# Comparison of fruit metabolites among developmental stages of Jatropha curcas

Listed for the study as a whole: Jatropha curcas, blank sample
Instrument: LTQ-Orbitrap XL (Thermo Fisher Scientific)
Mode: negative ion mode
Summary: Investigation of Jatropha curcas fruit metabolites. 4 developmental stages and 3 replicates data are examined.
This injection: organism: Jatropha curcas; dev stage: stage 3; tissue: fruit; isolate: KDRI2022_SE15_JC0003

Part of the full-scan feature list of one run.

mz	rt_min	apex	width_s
1159.276	18.95	2.8e5	7
1265.135	18.95	1.3e5	8
1137.088	18.95	1.1e5	24
642.129	18.95	9.7e4	10
872.109	18.95	8.7e4	8
819.088	18.95	8.0e4	19
625.139	18.98	5.8e5	8
352.067	18.98	3.5e5	8
208.054	18.98	2.8e5	124
245.081	18.98	1.9e5	8
469.134	18.98	1.8e5	8
632.064	18.98	1.2e5	10
381.176	18.98	1.2e5	7
379.066	18.98	1.1e5	7
467.035	18.98	1.0e5	14
513.034	18.98	8.9e4	8
1145.070	18.98	8.6e4	8
403.064	18.98	7.9e4	8
718.073	18.98	7.6e4	8
1119.077	18.98	7.0e4	10
577.046	19.01	1.5e5	14
1465.132	19.01	1.4e5	10
1109.594	19.01	1.3e5	8
355.103	19.01	1.1e5	10
257.175	19.01	8.2e4	12
199.068	19.01	8.0e4	90
627.170	19.01	7.7e4	8
401.108	19.01	7.7e4	8
579.117	19.01	7.2e4	10
1137.589	19.04	9.8e4	10
987.093	19.06	4.4e5	17
720.157	19.06	2.9e5	9
375.093	19.06	2.4e5	9
1179.430	19.06	2.1e5	36
329.087	19.06	1.6e5	7
1322.648	19.06	9.9e4	7
493.043	19.06	9.3e4	17
225.067	19.06	8.9e4	45
725.207	19.09	2.9e5	10
611.160	19.09	2.3e5	17
869.249	19.09	2.2e5	9
915.254	19.09	2.1e5	9
657.181	19.09	1.8e5	9
969.083	19.09	1.1e5	22
577.135	19.09	1.1e5	12
1015.269	19.09	8.8e4	12
193.050	19.12	6.1e5	7
321.025	19.12	2.7e5	20
481.117	19.12	8.9e4	7
498.124	19.15	7.2e5	8
137.024	19.15	5.5e5	8
125.024	19.15	3.0e5	23
735.213	19.15	2.7e5	7
907.241	19.15	2.5e5	7
525.124	19.15	2.2e5	8
1239.375	19.15	1.6e5	5
659.091	19.15	1.5e5	8
549.122	19.15	1.3e5	8
533.096	19.15	1.2e5	8
525.160	19.15	1.1e5	8
271.061	19.18	3.0e5	8
1220.374	19.18	2.0e5	8
435.117	19.18	1.3e5	10
225.057	19.18	1.2e5	27
297.097	19.18	8.8e4	10
427.181	19.21	4.6e5	10
482.022	19.21	4.3e5	8
723.191	19.21	2.0e5	10
387.165	19.21	1.8e5	10
1003.197	19.21	1.7e5	8
435.112	19.21	1.6e5	7
572.054	19.21	1.4e5	12
1099.108	19.21	1.1e5	8
540.046	19.21	1.1e5	13
179.044	19.21	7.6e4	25
827.203	19.21	7.4e4	8
671.064	19.23	7.5e5	8
1387.208	19.23	2.9e5	10
1071.224	19.23	2.6e5	8
857.053	19.23	1.5e5	8
958.062	19.23	1.5e5	11
698.083	19.23	1.1e5	8
484.038	19.23	1.1e5	20
1176.129	19.23	8.9e4	5
984.196	19.26	4.6e5	8
465.066	19.26	4.6e5	8
317.040	19.26	3.8e5	8
1169.141	19.26	2.6e5	8
681.093	19.26	2.4e5	8
855.057	19.26	2.3e5	6
1111.630	19.26	1.7e5	6
563.139	19.26	8.7e4	6
899.260	19.26	6.9e4	8
511.145	19.29	2.8e5	8
465.139	19.29	2.2e5	6
890.196	19.29	1.7e5	21
585.519	19.29	1.4e5	21
493.191	19.29	1.2e5	6
1434.100	19.29	9.5e4	24
1127.104	19.29	7.7e4	10
951.130	19.31	2.7e5	15
965.087	19.31	1.4e5	12
1301.185	19.31	1.4e5	16
1171.042	19.31	1.4e5	18
493.021	19.31	1.1e5	19
1041.068	19.31	9.7e4	16
983.098	19.31	9.2e4	12
962.563	19.31	7.0e4	15
188.706	19.31	6.8e4	146
951.033	19.34	3.5e5	21
951.007	19.34	2.9e5	16
951.146	19.34	2.1e5	15
951.179	19.34	1.8e5	13
950.974	19.34	1.7e5	15
950.961	19.34	1.7e5	16
951.202	19.34	1.4e5	10
791.093	19.34	1.2e5	12
1014.068	19.34	1.0e5	15
835.083	19.34	9.3e4	16
951.989	19.34	9.1e4	15
951.954	19.34	6.7e4	10
933.061	19.37	4.2e5	16
498.035	19.37	1.2e5	16
951.333	19.37	6.9e4	10
951.018	19.40	2.6e5	18
950.996	19.40	2.2e5	12
951.156	19.40	1.6e5	13
1418.108	19.40	1.5e5	10
952.139	19.40	1.1e5	13
950.922	19.40	9.0e4	15
950.890	19.40	8.0e4	7
950.947	19.42	1.1e5	11
1125.627	19.45	3.6e5	15
951.117	19.45	3.2e5	16
952.040	19.45	3.0e5	16
585.017	19.45	2.8e5	18
950.985	19.45	1.9e5	18
951.167	19.45	1.8e5	18
1300.182	19.45	1.8e5	18
300.998	19.45	1.5e5	33
890.697	19.45	1.4e5	10
1173.040	19.45	1.2e5	15
1025.375	19.45	1.1e5	8
1049.038	19.45	9.9e4	15
1435.108	19.48	6.2e5	11
1300.684	19.48	9.1e4	11
586.518	19.48	8.2e4	11
1172.045	19.48	8.2e4	18
452.030	19.51	2.2e5	21
483.077	19.51	1.3e5	8
1133.625	19.51	1.1e5	5
1204.638	19.53	1.3e5	13
438.032	19.53	9.4e4	16
1110.138	19.53	9.4e4	9
949.057	19.56	4.6e5	13
1443.106	19.56	2.5e5	9
664.028	19.56	2.1e5	16
1145.070	19.56	2.1e5	9
467.537	19.56	2.0e5	19
572.031	19.56	1.8e5	11
969.206	19.56	1.1e5	11
1283.649	19.56	1.1e5	6
1433.121	19.56	8.2e4	6
1385.449	19.56	8.0e4	6
1451.109	19.56	7.5e4	8
175.025	19.56	7.1e4	18
577.046	19.56	6.9e4	14
474.025	19.58	7.2e5	13
1118.099	19.58	4.0e5	13
1212.634	19.58	1.5e5	8
593.015	19.58	1.4e5	14
1316.176	19.58	1.4e5	9
1003.044	19.58	1.1e5	13
1134.125	19.58	9.6e4	13
1104.386	19.58	9.0e4	13
588.037	19.58	8.0e4	18
573.061	19.58	7.8e4	13
506.033	19.58	7.1e4	8
1292.654	19.58	7.1e4	13
433.207	19.61	2.8e5	10
1047.085	19.64	2.0e5	13
561.032	19.64	9.7e4	8
967.028	19.64	8.2e4	9
355.103	19.67	2.8e5	8
344.988	19.67	1.2e5	13
452.531	19.67	1.1e5	11
644.075	19.67	9.8e4	16
1039.589	19.69	7.8e5	21
1127.605	19.69	6.7e5	10
586.051	19.69	1.1e5	13
431.192	19.69	7.7e4	8
467.035	19.72	5.1e5	19
427.181	19.72	4.7e5	10
1476.213	19.72	1.1e5	15
1049.096	19.72	7.2e4	13
969.118	19.72	7.0e4	7
473.011	19.72	6.9e4	23
661.049	19.75	2.5e5	7
1145.115	19.75	2.3e5	13
652.044	19.75	1.1e5	7
